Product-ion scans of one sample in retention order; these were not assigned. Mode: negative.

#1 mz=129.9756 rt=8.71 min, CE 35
61.9881 | 100.0

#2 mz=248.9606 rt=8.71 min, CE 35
112.9853 | 100.0
92.9195 | 5.3
136.9093 | 4.0
228.9886 | 3.5
61.0085 | 3.3
131.0545 | 2.9
118.9920 | 2.8
75.9754 | 2.8
168.9886 | 2.7
127.8725 | 2.7

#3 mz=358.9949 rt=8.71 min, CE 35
254.9860 | 100.0
274.9926 | 14.6
92.9954 | 10.1
294.9979 | 6.3
232.9837 | 5.3
204.9889 | 5.0
170.9869 | 4.5
255.9889 | 2.7
79.0205 | 2.2
86.0434 | 2.2

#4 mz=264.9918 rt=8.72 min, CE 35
68.9955 | 100.0
112.9853 | 83.2
61.9881 | 12.2
130.9922 | 8.3
219.8451 | 2.8
194.9885 | 2.6
96.9595 | 2.3
129.9753 | 2.2
144.9913 | 2.0
64.9699 | 1.2

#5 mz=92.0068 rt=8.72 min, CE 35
74.8656 | 100.0
56.5033 | 82.6

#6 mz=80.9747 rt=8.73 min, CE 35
64.5360 | 100.0
68.4271 | 95.6
59.5747 | 95.3
59.8301 | 90.8
79.4672 | 77.9

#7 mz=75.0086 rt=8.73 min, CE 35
75.0083 | 100.0
56.9912 | 24.2
50.5916 | 23.2
52.9984 | 22.0
55.3401 | 21.2

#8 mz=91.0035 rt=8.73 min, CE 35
71.1281 | 100.0
87.9016 | 93.5
50.0657 | 93.4
51.4716 | 92.0
79.6240 | 89.7
71.0406 | 88.8
67.6149 | 88.0
79.8257 | 85.5
52.8270 | 82.1
60.4935 | 81.1

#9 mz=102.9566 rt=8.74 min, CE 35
97.1268 | 100.0
83.9190 | 91.1
64.0606 | 86.4
78.0945 | 85.2

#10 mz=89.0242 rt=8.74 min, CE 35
89.0241 | 100.0
80.9961 | 16.4
63.1586 | 14.1

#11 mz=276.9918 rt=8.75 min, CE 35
192.9891 | 100.0
61.9879 | 18.2
212.9958 | 10.2
56.9565 | 9.7
204.1113 | 8.8
247.7586 | 8.6
64.0830 | 7.7
57.9107 | 7.7

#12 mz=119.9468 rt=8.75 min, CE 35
61.9881 | 100.0
107.8246 | 4.4
88.4223 | 4.4
82.1111 | 4.3
56.8659 | 3.9
55.2940 | 3.9
71.1748 | 3.9
68.8098 | 3.8
87.1242 | 3.7
71.4741 | 3.5

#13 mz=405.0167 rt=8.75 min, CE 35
240.9891 | 100.0
260.9955 | 92.1
281.0012 | 52.5
301.0079 | 21.0
61.9880 | 16.9
254.9859 | 8.9
324.9902 | 8.5
185.8371 | 6.9
145.1700 | 6.7
394.6924 | 6.6

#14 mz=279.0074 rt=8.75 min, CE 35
112.9852 | 100.0
68.9954 | 98.8
130.9921 | 59.0
145.0077 | 15.3
92.9952 | 10.8
116.9951 | 8.8
232.8048 | 8.4
142.9924 | 8.3
232.7903 | 8.0
63.9890 | 7.9

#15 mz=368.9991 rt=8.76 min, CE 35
264.9902 | 100.0
244.9843 | 90.5
216.9892 | 86.9
164.9271 | 67.0
178.9921 | 49.0
61.9879 | 47.4
205.0079 | 39.6
174.9558 | 36.8
284.9965 | 35.9
225.0147 | 33.7

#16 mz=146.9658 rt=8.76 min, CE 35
61.9881 | 100.0

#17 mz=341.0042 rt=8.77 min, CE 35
216.9891 | 100.0
236.9954 | 66.7
257.0013 | 17.5
61.9881 | 16.1
232.9840 | 8.7
146.9655 | 7.2
166.9926 | 6.0
280.9852 | 4.7
230.9867 | 4.7
214.9937 | 4.2

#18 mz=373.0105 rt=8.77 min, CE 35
228.9892 | 100.0
248.9953 | 93.9
269.0015 | 34.0
289.0078 | 10.4
178.9922 | 10.1
61.9880 | 7.2
198.9984 | 6.8
174.9559 | 6.2
146.9608 | 4.8
119.9464 | 4.3

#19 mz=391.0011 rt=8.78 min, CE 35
266.9861 | 100.0
286.9924 | 43.1
216.9892 | 36.1
119.9468 | 16.1
306.9986 | 12.8
61.9879 | 12.3
102.9564 | 3.6
187.0250 | 3.1
233.7577 | 2.8
190.9928 | 2.6

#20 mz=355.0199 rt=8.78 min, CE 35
210.9984 | 100.0
231.0047 | 74.7
204.9892 | 58.2
190.9923 | 44.8
270.9814 | 32.5
251.0109 | 31.5
61.9879 | 15.1
150.9462 | 14.9
220.9837 | 13.0
154.9917 | 12.1

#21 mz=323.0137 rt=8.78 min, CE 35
192.9894 | 100.0
198.9986 | 78.1
178.9923 | 77.8
219.0048 | 72.1
61.9880 | 60.6
119.9467 | 53.6
130.9920 | 25.4
239.0116 | 22.4
282.9810 | 17.3
216.9894 | 14.8

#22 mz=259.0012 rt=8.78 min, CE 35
102.9486 | 100.0
146.9381 | 95.6
154.9920 | 76.5
174.9982 | 61.6
61.9879 | 48.5
58.9585 | 41.5
110.1244 | 16.9
104.1372 | 16.6
107.0977 | 16.5
97.9626 | 15.5

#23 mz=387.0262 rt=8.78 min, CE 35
243.0052 | 100.0
222.9986 | 97.0
282.9809 | 94.9
216.9892 | 81.1
263.0112 | 70.2
61.9880 | 57.5
202.9921 | 38.8
283.0173 | 32.8
232.9844 | 30.5
236.9954 | 28.3

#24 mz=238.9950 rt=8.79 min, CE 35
102.9566 | 100.0
132.9903 | 31.5
92.9953 | 26.4
108.9901 | 25.9
154.9921 | 22.8
170.9871 | 20.0
198.9819 | 14.9
142.9920 | 10.4
208.7645 | 10.0
72.9399 | 9.7

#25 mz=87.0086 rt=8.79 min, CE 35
55.0239 | 100.0
62.6520 | 93.6
78.4979 | 87.4
55.6434 | 87.2
59.4640 | 77.8

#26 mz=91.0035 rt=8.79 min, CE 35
72.4199 | 100.0
60.0586 | 93.4
52.4661 | 93.1
74.5981 | 92.6
61.8030 | 90.2
50.0295 | 89.7
51.4203 | 88.8
50.5605 | 87.9
82.9913 | 86.5

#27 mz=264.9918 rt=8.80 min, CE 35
68.9954 | 100.0
112.9852 | 89.9
130.9922 | 37.9
61.9880 | 19.7
194.9886 | 11.4
96.9596 | 7.0
219.8451 | 5.7
129.9753 | 3.4
181.8674 | 2.7
52.9558 | 2.2

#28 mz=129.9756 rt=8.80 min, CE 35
61.9881 | 100.0

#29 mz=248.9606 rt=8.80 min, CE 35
112.9853 | 100.0
130.9921 | 4.7
136.9093 | 3.9
92.9196 | 3.6
168.9889 | 3.4
78.9995 | 2.6
85.0419 | 2.4
139.0005 | 2.3
82.9694 | 2.3
81.0375 | 2.1

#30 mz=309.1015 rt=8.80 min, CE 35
90.9856 | 100.0
204.9891 | 96.0
80.9648 | 46.5
224.9953 | 34.7
178.9650 | 25.8
104.9536 | 20.5
61.9881 | 18.6
245.0014 | 13.0
309.1016 | 12.8
63.9619 | 10.7

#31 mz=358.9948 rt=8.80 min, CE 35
254.9860 | 100.0
274.9924 | 19.1
92.9954 | 12.0
232.9841 | 5.7
204.9890 | 5.6
61.9878 | 4.2
278.9859 | 3.6
298.9758 | 3.1
68.9952 | 2.6
223.0943 | 2.4

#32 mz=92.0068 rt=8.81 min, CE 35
67.5661 | 100.0
63.9874 | 89.6
55.8060 | 81.5
81.7179 | 80.6
53.6809 | 78.7
63.2135 | 77.3
60.5034 | 75.8

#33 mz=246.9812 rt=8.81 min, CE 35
130.9922 | 100.0
246.9810 | 28.0
180.9892 | 27.1
203.1072 | 21.9
92.9951 | 11.2
68.9953 | 10.2
116.9951 | 8.2
208.0616 | 7.8
83.0493 | 7.1
185.0532 | 7.1

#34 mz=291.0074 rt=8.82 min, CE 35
186.9985 | 100.0
166.9922 | 62.5
207.0050 | 49.2
116.9953 | 39.2
92.9954 | 15.4
208.9843 | 12.5
223.0950 | 11.7
154.9921 | 9.9
109.0514 | 9.7
180.9889 | 9.2

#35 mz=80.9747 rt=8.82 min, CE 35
59.9986 | 100.0
65.4346 | 99.7
62.0463 | 96.5
55.6408 | 93.5

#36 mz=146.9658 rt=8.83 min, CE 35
61.9881 | 100.0

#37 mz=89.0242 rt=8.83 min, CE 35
89.0241 | 100.0
62.2207 | 17.9
64.1769 | 17.9
60.9139 | 17.7
82.4860 | 16.8
83.3982 | 16.6
50.2136 | 15.9
87.3612 | 15.8
79.0036 | 15.5

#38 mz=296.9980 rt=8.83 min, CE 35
183.0118 | 100.0
68.9954 | 99.6
112.9852 | 88.4
92.9275 | 36.6
184.0195 | 18.7
144.9913 | 13.6
296.9974 | 12.7
160.9754 | 11.6
102.9564 | 11.0
256.9853 | 10.7

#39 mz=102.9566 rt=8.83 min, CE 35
91.2374 | 100.0

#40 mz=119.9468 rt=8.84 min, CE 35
61.9881 | 100.0
68.4684 | 5.1
60.4230 | 4.8
105.4290 | 4.6
94.2654 | 4.5
66.8210 | 4.2
67.9295 | 4.0
105.2789 | 3.9

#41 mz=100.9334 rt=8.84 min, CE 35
54.3903 | 100.0
76.1547 | 91.3
57.1398 | 90.5
54.0262 | 88.7
72.9639 | 88.5
75.2934 | 84.0

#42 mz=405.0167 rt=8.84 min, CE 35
240.9891 | 100.0
260.9953 | 68.6
281.0015 | 55.5
301.0072 | 22.7
61.9879 | 17.0
254.9858 | 13.4
327.8005 | 5.1
256.9840 | 5.0
60.0868 | 3.8
87.0408 | 3.8

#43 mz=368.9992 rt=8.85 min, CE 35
264.9900 | 100.0
244.9836 | 92.9
164.9270 | 82.6
216.9893 | 66.1
178.9921 | 43.3
205.0079 | 42.3
61.9879 | 38.1
284.9964 | 25.0
225.0141 | 24.4
174.9559 | 22.8

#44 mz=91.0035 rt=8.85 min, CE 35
75.2553 | 100.0
58.2989 | 98.3
59.8547 | 95.3
60.3250 | 94.9
61.7683 | 94.3
77.5096 | 84.4

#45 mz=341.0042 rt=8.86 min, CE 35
216.9891 | 100.0
236.9954 | 85.2
257.0014 | 25.6
61.9881 | 20.8
232.9840 | 8.6
280.9853 | 8.0
214.9937 | 7.8
146.9657 | 6.7
166.9919 | 5.8
217.9922 | 5.3

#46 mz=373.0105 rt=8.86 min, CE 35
228.9892 | 100.0
248.9954 | 96.8
269.0014 | 46.2
289.0084 | 17.2
242.9860 | 9.5
178.9922 | 8.4
61.9879 | 8.1
220.9841 | 6.9
174.9558 | 6.7
198.9984 | 5.6

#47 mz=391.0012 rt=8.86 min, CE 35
266.9860 | 100.0
286.9922 | 39.7
216.9891 | 29.5
306.9978 | 14.6
119.9468 | 14.6
61.9880 | 9.1
102.9562 | 5.0
129.9753 | 4.3
330.9814 | 4.0
267.9895 | 3.8

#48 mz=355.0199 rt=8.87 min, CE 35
204.9891 | 100.0
210.9986 | 91.5
231.0047 | 82.3
270.9806 | 41.8
190.9925 | 41.3
251.0114 | 34.2
61.9879 | 31.1
154.9920 | 22.9
224.9957 | 15.2
108.9903 | 13.0

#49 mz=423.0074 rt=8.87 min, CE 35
278.9860 | 100.0
298.9924 | 58.2
318.9987 | 24.1
248.9951 | 14.3
228.9886 | 8.9
61.9880 | 8.4
362.9887 | 5.4
204.9901 | 4.6
267.0892 | 4.0
78.9827 | 4.0

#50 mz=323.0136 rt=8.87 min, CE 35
192.9889 | 100.0
119.9466 | 95.6
198.9982 | 85.8
61.9881 | 74.3
178.9920 | 56.1
219.0047 | 54.9
282.9816 | 41.4
102.9565 | 30.1
129.9755 | 21.8
262.9952 | 18.0

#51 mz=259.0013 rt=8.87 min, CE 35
102.9485 | 100.0
146.9383 | 81.9
154.9921 | 66.3
61.9879 | 38.0
174.9985 | 33.4
68.9954 | 23.5
192.9894 | 23.4
58.9585 | 18.0
146.9612 | 14.7
59.9116 | 14.5

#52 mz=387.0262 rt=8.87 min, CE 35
222.9986 | 100.0
243.0047 | 82.0
282.9807 | 76.5
216.9888 | 71.6
263.0107 | 50.9
61.9879 | 33.6
202.9922 | 32.9
236.9953 | 26.0
283.0168 | 24.3
136.8940 | 24.3

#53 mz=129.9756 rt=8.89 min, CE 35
61.9881 | 100.0

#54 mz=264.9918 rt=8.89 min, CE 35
112.9853 | 100.0
68.9954 | 94.7
61.9881 | 63.8
130.9921 | 57.3
194.9880 | 26.0
96.9596 | 18.6
219.8447 | 18.2
264.9881 | 10.9
129.9750 | 7.8
164.0798 | 7.5

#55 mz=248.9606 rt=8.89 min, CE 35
112.9853 | 100.0
92.9196 | 5.6
130.9922 | 4.0
136.9092 | 2.6
92.9951 | 2.6
78.9997 | 2.5
93.0248 | 2.4
197.0217 | 2.4
97.8997 | 2.4
168.9899 | 2.3

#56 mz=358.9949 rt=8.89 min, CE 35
254.9859 | 100.0
274.9928 | 17.6
92.9955 | 10.2
204.9889 | 7.8
61.9879 | 4.9
232.9840 | 3.3
298.9930 | 2.5
298.9756 | 2.5
278.9868 | 2.3
318.9818 | 2.1

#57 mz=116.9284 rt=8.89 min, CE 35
99.9255 | 100.0
116.9282 | 71.7
73.0290 | 14.7
59.0135 | 5.8
59.9697 | 5.1

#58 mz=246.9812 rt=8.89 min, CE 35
130.9921 | 100.0
180.9890 | 22.4
246.9809 | 18.3
92.9955 | 11.9
142.8675 | 8.6
94.9947 | 8.5
206.1099 | 8.0

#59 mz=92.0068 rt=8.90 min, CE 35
64.2247 | 100.0
63.8168 | 91.7
64.8253 | 91.4
65.1693 | 84.9
55.0551 | 80.6
79.2562 | 78.5

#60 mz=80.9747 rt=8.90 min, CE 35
68.6647 | 100.0
76.7153 | 91.1
66.8844 | 85.5
61.8262 | 83.1
53.8622 | 80.7
62.9159 | 76.2
51.6420 | 75.5
58.4667 | 73.4
68.7066 | 72.1

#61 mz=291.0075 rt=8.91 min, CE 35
186.9983 | 100.0
166.9919 | 51.2
116.9952 | 47.0
207.0047 | 30.8
204.9891 | 23.7
61.9881 | 18.6
178.9595 | 14.0
111.0196 | 13.9
92.9954 | 13.3
127.0170 | 12.9

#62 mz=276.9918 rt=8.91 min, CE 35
192.9890 | 100.0
61.9879 | 12.9
271.0520 | 11.6
163.9132 | 10.6
216.9900 | 10.6
149.9832 | 10.3
150.0103 | 9.2
231.7577 | 9.2
243.3026 | 9.0

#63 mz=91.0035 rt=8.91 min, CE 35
82.9746 | 100.0
75.8857 | 98.5
50.9798 | 97.6
66.9294 | 96.6
64.9968 | 90.7
77.0537 | 88.9
86.0861 | 86.9
64.9870 | 83.8
61.0027 | 81.8
73.0848 | 81.6

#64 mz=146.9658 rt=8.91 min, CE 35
61.9881 | 100.0

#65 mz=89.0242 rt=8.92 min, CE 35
89.0241 | 100.0
64.9410 | 15.2
55.0087 | 13.2
56.0074 | 13.0

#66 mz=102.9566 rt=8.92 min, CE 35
86.7643 | 100.0
70.0290 | 98.8
74.8065 | 94.1
87.5073 | 91.4
85.8615 | 88.9
66.4727 | 84.7
77.6189 | 81.8
74.2528 | 81.6
54.7721 | 80.7
53.6587 | 80.4

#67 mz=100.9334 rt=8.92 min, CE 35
94.8399 | 100.0
83.8568 | 91.9
90.6653 | 77.0
50.2428 | 72.8
67.1210 | 72.1
75.7843 | 68.6
57.8136 | 68.0
56.0849 | 65.6

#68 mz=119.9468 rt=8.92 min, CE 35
61.9881 | 100.0
103.3426 | 4.9
103.4303 | 4.6
104.3661 | 4.2
102.6007 | 4.1
112.2146 | 4.1
81.0668 | 4.1
111.7415 | 4.0

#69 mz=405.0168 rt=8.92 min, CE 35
240.9889 | 100.0
260.9954 | 89.9
281.0014 | 72.8
254.9864 | 25.3
301.0079 | 22.6
61.9879 | 20.9
320.9774 | 8.2
92.9953 | 7.7
321.0134 | 6.5
279.0054 | 6.3

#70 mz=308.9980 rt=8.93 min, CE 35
204.9892 | 100.0
104.9537 | 29.7
224.9953 | 29.4
182.9868 | 7.1
154.9920 | 6.8
245.0015 | 6.6
61.9879 | 6.1
202.9933 | 5.8
79.8863 | 5.3
256.2000 | 5.0

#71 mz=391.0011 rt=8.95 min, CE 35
266.9860 | 100.0
286.9920 | 40.8
216.9893 | 25.0
306.9986 | 13.9
119.9466 | 11.7
61.9880 | 10.3
244.9841 | 6.8
102.9563 | 5.8
129.9752 | 5.5
116.9951 | 4.8

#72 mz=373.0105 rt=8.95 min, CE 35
228.9892 | 100.0
248.9954 | 74.3
269.0014 | 35.1
242.9859 | 21.3
289.0078 | 10.9
146.9606 | 7.5
292.9858 | 6.9
178.9922 | 6.2
266.9861 | 5.2
61.9880 | 5.2

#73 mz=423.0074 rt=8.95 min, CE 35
278.9860 | 100.0
298.9923 | 53.1
318.9989 | 30.9
248.9955 | 14.5
228.9889 | 10.6
61.9878 | 9.8
339.0044 | 6.8
256.9837 | 4.5
218.9818 | 3.8
150.9467 | 3.7

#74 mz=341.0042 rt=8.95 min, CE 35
216.9891 | 100.0
236.9954 | 75.0
61.9880 | 29.8
257.0013 | 28.4
232.9834 | 10.9
146.9654 | 10.7
260.9791 | 8.8
194.9871 | 8.3
166.9924 | 6.1
186.9985 | 5.5

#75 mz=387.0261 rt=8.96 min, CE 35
222.9986 | 100.0
243.0048 | 83.2
216.9888 | 82.9
282.9808 | 70.4
263.0110 | 50.5
61.9879 | 38.8
202.9923 | 35.8
302.9872 | 34.5
254.9858 | 27.1
236.9950 | 25.2

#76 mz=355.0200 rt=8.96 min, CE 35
204.9892 | 100.0
210.9986 | 90.0
231.0049 | 70.6
270.9810 | 43.2
190.9922 | 31.2
154.9922 | 26.4
251.0112 | 25.6
61.9880 | 22.1
92.9952 | 18.3
248.9788 | 15.5

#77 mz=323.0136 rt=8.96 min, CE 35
192.9892 | 100.0
119.9466 | 54.1
61.9881 | 52.5
178.9926 | 52.2
198.9987 | 51.4
219.0047 | 33.1
92.9953 | 28.3
282.9817 | 28.0
258.9803 | 24.6
154.9919 | 21.2

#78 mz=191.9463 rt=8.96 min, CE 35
61.9881 | 100.0
88.9536 | 11.3
59.9381 | 10.6
50.0428 | 10.0

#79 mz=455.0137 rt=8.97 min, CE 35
290.9860 | 100.0
310.9924 | 52.7
330.9985 | 40.9
240.9893 | 20.1
351.0042 | 17.2
61.9879 | 10.4
304.9819 | 8.6
136.8939 | 8.3
227.2023 | 7.2
112.9849 | 7.1

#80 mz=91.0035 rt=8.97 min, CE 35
78.9409 | 100.0
78.1300 | 99.4
88.2386 | 96.7
66.3341 | 93.7

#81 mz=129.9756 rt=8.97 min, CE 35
61.9881 | 100.0

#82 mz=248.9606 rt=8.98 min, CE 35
112.9853 | 100.0
92.9194 | 4.8
136.9094 | 2.9
130.9924 | 2.8
84.9903 | 2.7
123.0822 | 2.2
184.8166 | 2.1
72.9810 | 1.9

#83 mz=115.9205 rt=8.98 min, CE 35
99.9255 | 100.0
115.9204 | 64.2
57.2496 | 15.6
62.4326 | 13.1
57.2123 | 12.7
78.6537 | 12.7
62.4349 | 12.5

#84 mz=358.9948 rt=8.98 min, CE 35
254.9860 | 100.0
274.9929 | 17.6
61.9879 | 8.6
92.9952 | 8.5
204.9889 | 5.7
278.9862 | 4.5
298.9939 | 3.2
298.9762 | 2.7
68.9952 | 2.3
294.9991 | 2.3

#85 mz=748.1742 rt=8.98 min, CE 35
748.1732 | 100.0
704.1453 | 58.7
253.2176 | 13.3
146.9660 | 10.1
620.1290 | 9.3
281.2469 | 9.0
61.9879 | 8.5
254.2202 | 8.4
212.0992 | 7.1
498.3871 | 6.9

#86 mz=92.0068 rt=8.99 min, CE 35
57.3676 | 100.0

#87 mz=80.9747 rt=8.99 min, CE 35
58.2152 | 100.0
71.7258 | 98.4
77.6560 | 93.8
62.6298 | 91.8
59.2662 | 91.1
62.5967 | 89.0
74.0943 | 85.9
65.8115 | 83.7
69.6475 | 82.6
63.8308 | 82.1

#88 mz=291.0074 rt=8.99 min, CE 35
186.9985 | 100.0
166.9921 | 47.1
207.0051 | 33.1
116.9955 | 31.9
204.9888 | 12.2
270.9804 | 10.2
192.9890 | 9.9
86.0927 | 7.6
61.9879 | 7.5
187.2206 | 7.4

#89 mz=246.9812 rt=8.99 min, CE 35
130.9922 | 100.0
178.9921 | 27.4
180.9884 | 27.3
114.1411 | 20.6
92.9953 | 20.6
246.9798 | 19.9
118.9011 | 19.9
194.1040 | 19.2
55.0002 | 18.4
68.9955 | 18.4

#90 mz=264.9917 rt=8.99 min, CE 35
61.9881 | 100.0
112.9852 | 72.0
96.9599 | 53.6
68.9953 | 42.3
130.9921 | 22.7
219.8455 | 19.3
129.9750 | 15.2
264.9917 | 14.1
210.1004 | 11.5

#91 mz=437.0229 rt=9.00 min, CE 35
272.9955 | 100.0
293.0019 | 76.5
252.9892 | 58.9
266.9863 | 44.1
313.0082 | 43.1
164.9268 | 29.3
216.9892 | 20.5
61.9880 | 19.6
332.9778 | 17.6
333.0131 | 16.8

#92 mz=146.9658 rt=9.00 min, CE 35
61.9881 | 100.0

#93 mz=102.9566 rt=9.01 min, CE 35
67.3822 | 100.0
68.9710 | 85.3
97.9652 | 78.1
66.9994 | 77.0
54.6878 | 75.9
94.2308 | 74.2
99.3538 | 74.2
61.6189 | 74.1
63.5977 | 66.1
59.4760 | 64.5

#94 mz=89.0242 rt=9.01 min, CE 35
89.0241 | 100.0
61.4737 | 14.9
54.5941 | 13.0

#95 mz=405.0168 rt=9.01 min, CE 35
240.9892 | 100.0
260.9955 | 83.2
281.0015 | 62.4
254.9858 | 32.6
301.0072 | 26.0
61.9880 | 19.2
321.0152 | 10.8
320.9782 | 10.1
204.9886 | 8.7
92.9952 | 8.3

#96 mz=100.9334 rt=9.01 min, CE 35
72.0847 | 100.0
81.1842 | 94.2
68.5995 | 86.4
50.6886 | 82.6
53.8173 | 82.2
68.5459 | 82.2
66.5172 | 80.7
67.9302 | 76.2

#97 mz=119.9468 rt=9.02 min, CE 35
61.9881 | 100.0
64.0765 | 4.5
101.0384 | 4.3
73.0875 | 4.2
65.0985 | 4.1
63.0387 | 4.1

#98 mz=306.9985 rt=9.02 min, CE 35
102.9565 | 100.0
266.9857 | 42.0
112.9852 | 13.2
246.9992 | 11.6
286.9918 | 11.1
182.9870 | 10.6
216.9886 | 9.0
178.9923 | 9.0
226.9927 | 8.2
154.9924 | 6.2

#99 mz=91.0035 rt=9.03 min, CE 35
55.8154 | 100.0
65.3555 | 89.3
78.0193 | 88.0
54.3565 | 86.4

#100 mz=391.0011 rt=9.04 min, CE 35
266.9861 | 100.0
286.9922 | 42.9
216.9892 | 19.8
119.9467 | 12.9
61.9881 | 9.7
306.9985 | 7.2
264.9897 | 4.6
129.9753 | 3.6
267.9889 | 3.4
310.9754 | 3.3

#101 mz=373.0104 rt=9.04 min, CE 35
228.9892 | 100.0
248.9955 | 78.6
269.0017 | 55.7
242.9857 | 21.2
289.0086 | 11.0
178.9922 | 10.7
61.9879 | 9.0
192.9889 | 8.7
266.9865 | 8.4
174.9556 | 8.3

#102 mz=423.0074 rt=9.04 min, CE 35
278.9861 | 100.0
298.9922 | 77.1
318.9985 | 27.1
248.9956 | 10.1
61.9878 | 10.0
228.9891 | 6.0
339.0047 | 5.8
342.9809 | 5.7
150.9460 | 3.8
269.9361 | 3.2

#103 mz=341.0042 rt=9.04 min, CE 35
216.9892 | 100.0
236.9955 | 72.2
257.0019 | 21.0
61.9880 | 18.2
254.9862 | 17.8
119.9466 | 14.4
146.9654 | 13.3
192.9891 | 10.9
166.9924 | 10.1
300.9905 | 9.7

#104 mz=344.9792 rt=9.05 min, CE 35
280.9829 | 100.0
304.9839 | 22.2
208.9361 | 8.0
61.9880 | 6.5
168.9891 | 6.4
240.9899 | 4.4
254.9869 | 4.4
60.0641 | 3.9
125.8839 | 3.9
89.8991 | 3.7

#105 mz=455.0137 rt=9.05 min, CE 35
290.9860 | 100.0
310.9923 | 54.4
330.9986 | 30.9
240.9891 | 13.5
351.0053 | 13.3
61.9880 | 12.1
304.9830 | 7.0
291.9901 | 4.6
112.9851 | 4.4
227.2011 | 4.4

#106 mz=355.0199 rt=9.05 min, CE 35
210.9984 | 100.0
231.0049 | 89.6
204.9893 | 73.8
190.9924 | 57.3
270.9810 | 54.9
251.0112 | 37.0
266.9862 | 30.6
150.9464 | 28.9
248.9791 | 27.3
61.9879 | 22.5

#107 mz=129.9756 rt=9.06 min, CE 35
61.9881 | 100.0

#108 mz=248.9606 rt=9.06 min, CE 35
112.9853 | 100.0
136.9095 | 3.8
92.9197 | 2.4
116.9956 | 2.3
178.8898 | 2.2
163.9615 | 2.0
181.9007 | 2.0
96.0779 | 2.0
135.0900 | 2.0
154.1366 | 1.9

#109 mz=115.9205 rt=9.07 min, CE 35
99.9254 | 100.0
115.9204 | 65.6
109.3641 | 12.1
67.4348 | 11.9
54.1147 | 11.9
61.3892 | 10.5

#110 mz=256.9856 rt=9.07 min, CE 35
92.9955 | 100.0
236.9790 | 17.2
208.9842 | 16.9
140.9962 | 11.3
142.9922 | 8.2
170.9873 | 6.4
61.9880 | 6.0
192.9893 | 5.7
221.8418 | 4.5
108.9906 | 4.5

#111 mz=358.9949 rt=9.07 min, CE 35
254.9860 | 100.0
274.9920 | 21.5
92.9954 | 17.9
61.9879 | 10.2
204.9892 | 7.0
298.9757 | 5.2
252.9902 | 4.6
294.9987 | 4.3
232.9838 | 4.3
255.9899 | 3.7

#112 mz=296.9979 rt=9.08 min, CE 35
183.0119 | 100.0
112.9852 | 44.5
68.9955 | 44.2
162.9985 | 37.9
92.9275 | 20.6
92.9952 | 20.4
184.0196 | 14.4
142.9922 | 10.1
102.9563 | 9.4
226.9946 | 8.8

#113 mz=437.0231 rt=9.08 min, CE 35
272.9955 | 100.0
252.9891 | 65.3
293.0019 | 59.2
266.9860 | 54.9
164.9270 | 38.7
313.0088 | 35.0
216.9894 | 25.0
61.9879 | 23.9
332.9780 | 23.5
304.9823 | 15.2

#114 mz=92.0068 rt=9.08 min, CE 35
57.1874 | 100.0
66.6563 | 91.7
88.9034 | 88.4

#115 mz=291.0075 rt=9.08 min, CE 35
186.9983 | 100.0
166.9920 | 67.0
207.0045 | 42.6
270.9810 | 37.4
204.9888 | 30.2
162.9985 | 28.9
116.9953 | 26.8
154.9918 | 15.0
108.9900 | 14.6
182.9870 | 14.5

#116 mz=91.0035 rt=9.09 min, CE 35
61.8268 | 100.0
74.1082 | 99.2
75.9603 | 94.5

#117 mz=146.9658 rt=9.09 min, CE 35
61.9881 | 100.0

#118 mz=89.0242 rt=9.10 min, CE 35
89.0241 | 100.0
82.6870 | 18.6
62.2562 | 18.5
66.5720 | 18.3
82.0977 | 17.9
75.1461 | 17.2
61.2619 | 16.6

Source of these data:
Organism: Vibrio cholerae
Mass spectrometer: Thermo Fusion Orbitrap
Study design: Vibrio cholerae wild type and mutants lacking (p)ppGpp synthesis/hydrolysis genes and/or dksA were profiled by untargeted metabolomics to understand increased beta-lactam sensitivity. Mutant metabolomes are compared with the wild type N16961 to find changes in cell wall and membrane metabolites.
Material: bacterial cells
Strain: N16961 background
Method: rp neg
Run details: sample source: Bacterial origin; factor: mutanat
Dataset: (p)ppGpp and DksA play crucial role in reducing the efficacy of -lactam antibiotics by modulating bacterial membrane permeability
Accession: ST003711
